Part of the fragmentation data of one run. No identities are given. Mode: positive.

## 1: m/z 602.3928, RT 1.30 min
strong (>30%): 544.3391
medium (5-30%): 184.0730 526.3271 547.3480 602.3931

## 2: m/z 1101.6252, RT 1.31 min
strong (>30%): 1101.6273
medium (5-30%): 558.2924 582.2938 1070.6711
weak (<5%): 499.2195 523.2226 542.3231 544.3376 545.3409 1071.1438

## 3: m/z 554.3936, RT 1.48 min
strong (>30%): 184.0726 496.3395
medium (5-30%): 547.3575 554.3909

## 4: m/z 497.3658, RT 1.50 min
strong (>30%): 184.0733
medium (5-30%): 185.0761 479.3321

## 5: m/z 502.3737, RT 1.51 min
strong (>30%): 184.0731 497.3413
medium (5-30%): 185.0757 313.2731 359.2073 361.2747 443.2735 479.3357 484.2798 485.3467

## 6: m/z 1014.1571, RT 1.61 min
strong (>30%): 518.3223 519.3251
medium (5-30%): 459.2480 460.2525 533.2645 592.3362
weak (<5%): 1014.1609

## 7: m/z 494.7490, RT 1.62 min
strong (>30%): 184.0730 229.0040 313.2703 435.1700 477.2177 478.3291
medium (5-30%): 147.0209 165.0351 436.1725
weak (<5%): 104.1042

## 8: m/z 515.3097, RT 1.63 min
strong (>30%): 327.2009 478.3296 512.4153 515.3148
medium (5-30%): 104.1071 313.2751 449.1992 478.2621 495.3885

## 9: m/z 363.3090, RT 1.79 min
strong (>30%): 133.0857 195.1199 302.0271
medium (5-30%): 89.0584 107.0773

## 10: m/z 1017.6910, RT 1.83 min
strong (>30%): 790.5877 1017.6868
medium (5-30%): 496.3376 522.3531 591.3574

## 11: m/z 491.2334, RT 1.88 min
strong (>30%): 229.0013 339.2882 435.1681 480.3068
medium (5-30%): 165.0303 183.0400 379.1054 462.2985 480.3441 491.2328

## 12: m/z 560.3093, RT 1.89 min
strong (>30%): 532.3358 560.3105
medium (5-30%): 327.2896 473.2613 501.2375
weak (<5%): 104.1066 435.1684

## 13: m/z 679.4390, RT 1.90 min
strong (>30%): 658.5065 679.4367
medium (5-30%): 459.2778

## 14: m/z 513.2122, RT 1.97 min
strong (>30%): 482.3599
medium (5-30%): 184.0729 283.1761 457.1526 482.4014 513.2118

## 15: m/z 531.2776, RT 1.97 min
strong (>30%): 327.2019 526.4305
medium (5-30%): 133.0859 177.1112 509.4037

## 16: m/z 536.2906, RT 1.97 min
strong (>30%): 435.1679 526.4290 531.3850
medium (5-30%): 229.0007 327.2014 491.2309 536.2948
weak (<5%): 183.0393 509.3973

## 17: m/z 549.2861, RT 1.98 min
strong (>30%): 184.0722 435.1685 531.3845 532.2766
medium (5-30%): 59.0620 185.0751 229.0020 490.2390 491.2299 526.4299

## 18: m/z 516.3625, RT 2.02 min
strong (>30%): 184.0730 457.2884 492.3438 510.3544 516.3624
medium (5-30%): 125.0002 327.2874

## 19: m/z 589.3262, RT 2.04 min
strong (>30%): 548.3098 548.3687 589.3259
medium (5-30%): 59.0620 184.0727 489.2368 530.3582 531.2716

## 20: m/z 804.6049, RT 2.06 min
strong (>30%): 532.3353 804.6027
medium (5-30%): 473.2627 591.3569
weak (<5%): 133.0851 177.1110 327.2875 532.3855 787.5755

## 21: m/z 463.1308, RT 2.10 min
strong (>30%): 239.1488 421.3517 438.3776
medium (5-30%): 133.0867 177.1119 195.1207 299.0614 438.2973

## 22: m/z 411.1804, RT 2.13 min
strong (>30%): 335.2935 352.3212
medium (5-30%): 133.0634 133.0853 177.1112 317.2877 397.2026 411.1812
weak (<5%): 310.1732 332.2268

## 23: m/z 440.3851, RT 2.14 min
strong (>30%): 377.0926 433.1523
medium (5-30%): 223.0503 239.1470 240.1516 241.1521 244.9964 321.0302 423.3579 440.3829

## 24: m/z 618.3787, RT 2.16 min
strong (>30%): 569.2299 618.3768
medium (5-30%): 88.1127 531.2745
weak (<5%): 531.3867 569.4183

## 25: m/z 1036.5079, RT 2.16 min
strong (>30%): 531.2744 548.3002 760.5778
medium (5-30%): 1036.5088
weak (<5%): 119.0852 397.2013 547.3329 618.3779

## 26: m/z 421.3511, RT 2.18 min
strong (>30%): 195.1219 377.3261 394.3513
medium (5-30%): 133.0844 177.1098 377.2661
weak (<5%): 151.0950

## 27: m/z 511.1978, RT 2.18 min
strong (>30%): 511.1981
medium (5-30%): 184.0726 455.1345 491.2232 508.3752
weak (<5%): 185.0746 378.0944 379.0979 435.1579 493.3501

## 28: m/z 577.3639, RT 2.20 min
strong (>30%): 532.2761 553.2554
medium (5-30%): 119.0852 120.0886 263.1278 398.2039
weak (<5%): 133.0639 531.2727

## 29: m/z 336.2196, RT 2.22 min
strong (>30%): 274.2722 313.2047 331.2134
medium (5-30%): 135.1200 274.2895 295.1891

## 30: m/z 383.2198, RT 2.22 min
strong (>30%): 119.0862 301.2123 313.2008 331.2143
medium (5-30%): 83.0579 119.1009 135.0216 341.2224 355.2518 373.2653

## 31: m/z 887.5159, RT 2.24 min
strong (>30%): 399.3073 716.5504
medium (5-30%): 503.3044 672.5241 887.5133

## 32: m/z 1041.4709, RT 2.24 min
strong (>30%): 399.3077 553.2552 1041.4650
medium (5-30%): 510.3546 511.3608 672.5250 716.5513 887.5242

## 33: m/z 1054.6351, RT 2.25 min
strong (>30%): 524.3706
medium (5-30%): 184.0721 553.2549 1041.4652 1054.6365

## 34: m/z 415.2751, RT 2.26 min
strong (>30%): 313.2042 331.2148 355.2812
medium (5-30%): 373.2242 415.2798
weak (<5%): 333.2993 373.2599

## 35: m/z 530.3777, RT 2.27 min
strong (>30%): 321.0282 377.0910 433.1546 489.2169 530.3775
medium (5-30%): 165.0312 331.2169 341.3035 471.3004 506.2443

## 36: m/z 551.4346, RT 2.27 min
strong (>30%): 487.2792 546.3525
medium (5-30%): 146.9810 341.3050 534.2865

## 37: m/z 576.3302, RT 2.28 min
strong (>30%): 119.0846 531.2727 546.3528 576.3318
medium (5-30%): 133.0644 263.1277 341.3064 397.2006 487.2794 534.2860

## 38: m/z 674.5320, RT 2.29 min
strong (>30%): 628.4991 633.4545 674.5315
medium (5-30%): 415.2547 573.4171
weak (<5%): 460.2867

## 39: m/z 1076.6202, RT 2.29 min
strong (>30%): 677.4794
medium (5-30%): 546.3524 617.1789 628.4955 633.4509 674.5305 1076.6206

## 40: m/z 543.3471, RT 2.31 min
strong (>30%): 531.2751
medium (5-30%): 119.0863 263.1295 307.1128 397.1983 411.1901 413.2651 472.3103 531.3666 531.3873

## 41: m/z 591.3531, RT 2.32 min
strong (>30%): 371.2280 584.4727
weak (<5%): 567.4468

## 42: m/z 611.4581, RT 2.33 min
strong (>30%): 524.3710 584.4720 591.3384 591.4369
medium (5-30%): 184.0729 313.2090 371.2238 506.3524 551.4337 567.4464

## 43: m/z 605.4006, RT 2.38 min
strong (>30%): 540.4460 605.4021
medium (5-30%): 327.2008 523.4177

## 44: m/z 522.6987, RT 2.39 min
strong (>30%): 184.0733 341.3051 428.3721 482.3229
medium (5-30%): 220.1235 235.1484 331.1445 465.2201 482.3508 482.4037

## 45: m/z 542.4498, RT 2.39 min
strong (>30%): 522.3555 542.4512
medium (5-30%): 133.0856 184.0719 328.2043 329.2075 341.3042 428.3738 482.3220 525.4301

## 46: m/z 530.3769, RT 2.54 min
strong (>30%): 471.3057 501.3764 530.3794
weak (<5%): 104.1066 341.3036 427.2788

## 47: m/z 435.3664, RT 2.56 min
strong (>30%): 133.0874 239.1466
medium (5-30%): 117.0076 177.1135 229.0017 239.1654 354.1963 367.2610 390.3030 417.2313

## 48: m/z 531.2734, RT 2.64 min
strong (>30%): 119.0855 531.2745
medium (5-30%): 133.0640 263.1263 397.2007 411.1810 413.3234
weak (<5%): 235.1471 307.1173

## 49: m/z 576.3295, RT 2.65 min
strong (>30%): 531.2737 550.3867
medium (5-30%): 119.0854 184.0734 263.1279 397.2006 532.3723 533.2833 576.3319
weak (<5%): 133.0642

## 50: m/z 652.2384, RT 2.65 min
strong (>30%): 531.2742 550.3871 576.3325
medium (5-30%): 119.0849 184.0719 263.1262 397.2012 532.3695 533.2841 635.2911

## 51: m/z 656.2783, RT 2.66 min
strong (>30%): 639.3117
medium (5-30%): 582.2469 583.2504 638.3095
weak (<5%): 527.1865 637.3030

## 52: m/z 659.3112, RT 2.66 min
strong (>30%): 583.2495 639.3124
medium (5-30%): 526.1836 527.1860 581.2418 582.2464 638.3107
weak (<5%): 394.0891 637.3036 656.3353

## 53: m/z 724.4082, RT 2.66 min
strong (>30%): 724.4098
medium (5-30%): 88.1129 659.2867 675.2596
weak (<5%): 637.3058

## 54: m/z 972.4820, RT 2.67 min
strong (>30%): 637.3044 638.3121 654.3317
medium (5-30%): 581.2435 655.3373 972.4852

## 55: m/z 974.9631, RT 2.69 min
strong (>30%): 637.3043 659.2859 974.9600
medium (5-30%): 581.2411 638.3077 639.3085 654.3297 655.3334 660.2886
weak (<5%): 640.3121

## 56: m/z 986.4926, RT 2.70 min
strong (>30%): 637.3029 682.3605
medium (5-30%): 581.2416 638.3055 654.3290 659.2849 683.3620 974.9603 975.4598 986.4977

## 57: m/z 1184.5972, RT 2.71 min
strong (>30%): 531.2736 1184.5978
medium (5-30%): 548.2990 637.3042
weak (<5%): 397.1997 654.3307

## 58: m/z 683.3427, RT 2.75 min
strong (>30%): 582.2440 638.3069
medium (5-30%): 525.1788 526.1830 581.2405 583.2485 637.3008 639.3102

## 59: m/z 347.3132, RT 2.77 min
strong (>30%): 151.0950
medium (5-30%): 89.0597 89.0690 128.9523 133.0844 220.9719 227.0479 302.9727 303.0339 329.2558

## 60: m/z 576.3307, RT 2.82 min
strong (>30%): 119.0857 531.2752 576.3331
medium (5-30%): 133.0646 263.1280 397.2014 411.1800
weak (<5%): 569.2305

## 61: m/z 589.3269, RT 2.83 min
strong (>30%): 59.0625 589.3278
medium (5-30%): 531.2742 576.3311
weak (<5%): 263.1282 397.2001

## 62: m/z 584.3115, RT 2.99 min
strong (>30%): 539.2542 539.3895 584.3116
medium (5-30%): 159.0790 175.0170 184.0711 231.0771 253.1214 483.1904 521.3809

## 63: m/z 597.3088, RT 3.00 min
strong (>30%): 539.2524 539.3870 584.3116 597.3075
medium (5-30%): 59.0620 159.0800 455.1395 584.2024 584.4384 584.4698

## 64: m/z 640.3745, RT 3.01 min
strong (>30%): 626.3572 640.3755
medium (5-30%): 102.1280 539.2615 584.3210 597.3057 597.4287
weak (<5%): 433.3672 626.5089

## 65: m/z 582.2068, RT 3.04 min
strong (>30%): 569.2270
medium (5-30%): 371.0976 554.2549 582.1996

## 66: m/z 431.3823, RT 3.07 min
strong (>30%): 311.2940 400.3767 431.3819
medium (5-30%): 67.0555 173.1302 228.1942 244.1901 284.2940 397.1958 400.2352

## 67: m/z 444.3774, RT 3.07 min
strong (>30%): 59.0619 311.2935 400.3756 431.3885 444.3796
medium (5-30%): 173.1317 228.1954 244.1924 284.2934
weak (<5%): 400.3232

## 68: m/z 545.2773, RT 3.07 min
strong (>30%): 531.2714
medium (5-30%): 119.0845 263.1273 397.2013 411.1790 435.1695
weak (<5%): 307.1175

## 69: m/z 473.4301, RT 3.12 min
strong (>30%): 149.0228 236.1611 250.1778 266.1712 391.2832 408.3092
medium (5-30%): 88.1133 381.2988 406.2899 473.4285

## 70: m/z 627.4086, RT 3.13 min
strong (>30%): 219.1731 627.4087
medium (5-30%): 473.3405 473.3968
weak (<5%): 473.2658 473.2825

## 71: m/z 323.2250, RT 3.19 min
strong (>30%): 302.3053 323.2292
medium (5-30%): 56.9700 123.1170 184.1575 219.0851
weak (<5%): 225.0878

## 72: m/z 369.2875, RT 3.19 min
strong (>30%): 369.2864
medium (5-30%): 341.2347 359.2449
weak (<5%): 302.3027 323.2176 355.2561

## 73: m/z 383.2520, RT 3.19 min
strong (>30%): 341.2341 359.2459 369.2867 383.2529
medium (5-30%): 323.2195

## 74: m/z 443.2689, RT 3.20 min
strong (>30%): 341.2350 345.2279 359.2453 413.2641 443.2641
medium (5-30%): 323.2253 327.2201 383.2524 391.2869 401.2547

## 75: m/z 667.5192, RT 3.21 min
strong (>30%): 602.3535 667.5156
medium (5-30%): 219.1736 327.2184 341.2346 345.2321 359.2451 597.3972 607.4954

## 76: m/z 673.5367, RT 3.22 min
strong (>30%): 329.2411 602.3567 667.5175 673.5306
medium (5-30%): 327.2206 341.2352 345.2285 367.2807 597.4021 607.4942

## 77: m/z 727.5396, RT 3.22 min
strong (>30%): 667.5143 719.5592
medium (5-30%): 345.2301 443.2654 607.4957 727.5358
weak (<5%): 327.2197 329.2410

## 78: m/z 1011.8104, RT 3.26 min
strong (>30%): 667.5186 1011.8112
medium (5-30%): 618.3321 727.5419

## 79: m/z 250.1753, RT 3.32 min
strong (>30%): 163.1459 181.1610 244.1899 245.1759 250.1755
medium (5-30%): 131.0860 226.1870

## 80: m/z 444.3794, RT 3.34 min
strong (>30%): 59.0620 431.3839 444.3785
medium (5-30%): 175.1468 228.1964 424.2758 431.1754
weak (<5%): 245.1734 359.2424 431.2566

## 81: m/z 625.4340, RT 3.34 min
strong (>30%): 431.3839 444.3774 625.4282
medium (5-30%): 424.2705 431.1754
weak (<5%): 175.1515 228.1942 342.2371 360.2476

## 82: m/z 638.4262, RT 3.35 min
strong (>30%): 444.3797 625.4310 638.4258
medium (5-30%): 59.0627 354.1913 431.3834 582.2784
weak (<5%): 394.0896 521.2197

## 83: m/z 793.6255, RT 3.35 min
strong (>30%): 250.1776 408.3079 638.3417 638.4279 793.6276
medium (5-30%): 236.1600 266.1731 362.3015 391.2857 625.4304

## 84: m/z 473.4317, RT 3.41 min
strong (>30%): 59.0615 88.1116 298.3099 313.1467 413.2660 473.4284
medium (5-30%): 88.0776 149.0199 205.0871 254.1406

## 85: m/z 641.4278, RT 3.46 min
strong (>30%): 578.4170
medium (5-30%): 184.0720 219.1730 425.3219 560.4030 641.4254

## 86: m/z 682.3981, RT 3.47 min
strong (>30%): 637.3145
medium (5-30%): 581.2753 654.3369

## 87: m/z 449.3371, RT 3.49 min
strong (>30%): 59.0621 149.0228 391.2834 436.3447 449.3372
medium (5-30%): 167.0336 279.1578 363.2543 383.3305

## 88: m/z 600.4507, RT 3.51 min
strong (>30%): 177.0892 600.4525
medium (5-30%): 133.0835 177.1112 363.1768 415.2453 492.4024 541.3275 583.4001
weak (<5%): 251.0446

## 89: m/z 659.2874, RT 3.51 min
strong (>30%): 600.4528 659.2891
medium (5-30%): 129.1030 177.0901 415.2487 600.4010
weak (<5%): 415.2752 541.3304

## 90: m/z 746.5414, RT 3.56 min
strong (>30%): 413.2651 478.3874 746.5415
medium (5-30%): 177.0900 301.1371
weak (<5%): 356.2939 547.3218

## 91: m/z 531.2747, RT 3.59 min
strong (>30%): 119.0850 524.3700 531.2737
medium (5-30%): 133.0644 184.0732 263.1247 397.2027 429.2381 506.3521 524.3989

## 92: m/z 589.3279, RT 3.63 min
strong (>30%): 381.2962 589.3226
medium (5-30%): 59.0620 310.3064

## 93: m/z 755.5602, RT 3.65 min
strong (>30%): 462.2672 480.2769 498.2878 702.5122 738.5335 755.5617
medium (5-30%): 126.0213 177.0901 337.2514 355.2637

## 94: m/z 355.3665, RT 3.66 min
strong (>30%): 332.2932
medium (5-30%): 149.0590 332.2045 355.3697
weak (<5%): 303.3009 332.3361

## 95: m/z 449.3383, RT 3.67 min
strong (>30%): 59.0620 383.3299 449.3369

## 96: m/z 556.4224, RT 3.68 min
strong (>30%): 177.0899 556.4305
medium (5-30%): 133.0851 177.1081 371.2001 371.2228 383.3326 449.3387 490.3865 490.4198

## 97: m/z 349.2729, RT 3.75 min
strong (>30%): 298.3085 320.2925 349.2707
medium (5-30%): 256.2644 262.8928 312.3235 312.3623 320.2073
weak (<5%): 278.1541 312.3474

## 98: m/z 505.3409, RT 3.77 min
strong (>30%): 413.2649
medium (5-30%): 59.0619 341.2380 345.1624 397.2922 401.2217 457.2813 457.3114 505.3388
weak (<5%): 457.3361

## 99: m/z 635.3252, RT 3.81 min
strong (>30%): 635.3228
medium (5-30%): 219.1759 361.0973 401.3428 429.2405 523.2012 579.2602
weak (<5%): 279.1138 383.3339 467.1410

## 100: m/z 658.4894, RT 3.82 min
strong (>30%): 177.0902 635.3235 658.4877
medium (5-30%): 523.2025 579.2657 635.1561
weak (<5%): 219.1722 429.2435 459.2639 635.4996

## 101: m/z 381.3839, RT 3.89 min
strong (>30%): 358.3060 381.3817
medium (5-30%): 336.3253 341.0878 374.2805 374.3091
weak (<5%): 319.3012 336.3551

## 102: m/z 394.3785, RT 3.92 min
strong (>30%): 59.0622 394.3781
medium (5-30%): 149.0221 150.0259 151.0270 152.0305 195.1230 319.2978 377.3279
weak (<5%): 168.0366

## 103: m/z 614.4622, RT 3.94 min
strong (>30%): 177.0904 614.4611
medium (5-30%): 415.2350 496.3382 496.3733
weak (<5%): 133.0638 414.2709 478.3652 496.4254

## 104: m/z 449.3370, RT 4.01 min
strong (>30%): 59.0624 449.3386
medium (5-30%): 312.3262 415.2711

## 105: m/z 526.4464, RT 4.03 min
strong (>30%): 88.1131 449.3378 512.4199 526.4400
medium (5-30%): 133.0860 177.1094 327.2011 449.3998 495.3746 512.3456

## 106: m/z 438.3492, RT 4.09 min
strong (>30%): 430.3889
medium (5-30%): 149.0232 150.0263 174.1492 239.1492 297.2787 393.2892 421.3508 430.2429 438.3505

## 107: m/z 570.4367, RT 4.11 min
strong (>30%): 177.0900 478.3858 570.4341
medium (5-30%): 133.0633 371.2074 478.3501

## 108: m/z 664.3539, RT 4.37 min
strong (>30%): 619.2943
medium (5-30%): 589.2829 606.4531 636.3282 664.3509
weak (<5%): 563.2367

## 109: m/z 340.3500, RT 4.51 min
strong (>30%): 338.3407 340.3477
medium (5-30%): 303.3044 321.3139 323.3189

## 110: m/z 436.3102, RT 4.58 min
strong (>30%): 149.0227 391.2829 394.2982 436.3091
medium (5-30%): 167.0325 279.1579 338.3408 392.2832 396.3939 412.3076

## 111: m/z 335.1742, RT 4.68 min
strong (>30%): 271.2093 335.1748
medium (5-30%): 57.0725 149.0238 223.0550 243.1733 269.1912 279.1125 283.1521 292.9868

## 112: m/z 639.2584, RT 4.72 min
strong (>30%): 510.1876 566.2501 622.3115
medium (5-30%): 335.1775 336.1813 453.1229 454.1265 509.1847 565.2480 621.3104

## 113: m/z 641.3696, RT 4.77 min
strong (>30%): 624.3204
medium (5-30%): 511.1904 512.1936 568.2567
weak (<5%): 623.3165

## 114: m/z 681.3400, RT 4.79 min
strong (>30%): 621.3091
medium (5-30%): 453.1217 509.1847 565.2473
weak (<5%): 335.1765

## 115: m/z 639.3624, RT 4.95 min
strong (>30%): 622.3133
medium (5-30%): 510.1885 566.2495

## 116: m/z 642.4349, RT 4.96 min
strong (>30%): 622.3121 625.4071
medium (5-30%): 510.1885 566.2500 639.3373 642.4347
weak (<5%): 105.0695

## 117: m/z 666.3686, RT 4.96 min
strong (>30%): 621.3098 666.3677
medium (5-30%): 622.3120 625.4072 642.4357
weak (<5%): 509.1841 565.2465

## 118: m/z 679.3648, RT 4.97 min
strong (>30%): 621.3090 666.3648 679.3608
medium (5-30%): 59.0622
weak (<5%): 509.1861 625.4053

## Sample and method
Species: Mus musculus
Time: 10 months
Material: plasma
Treatment: maternal Mediterranean diet plus BPA
Title: Metabolomics Workbench ST000670 - GNPS - Exposure to high fat diets and bisphenol
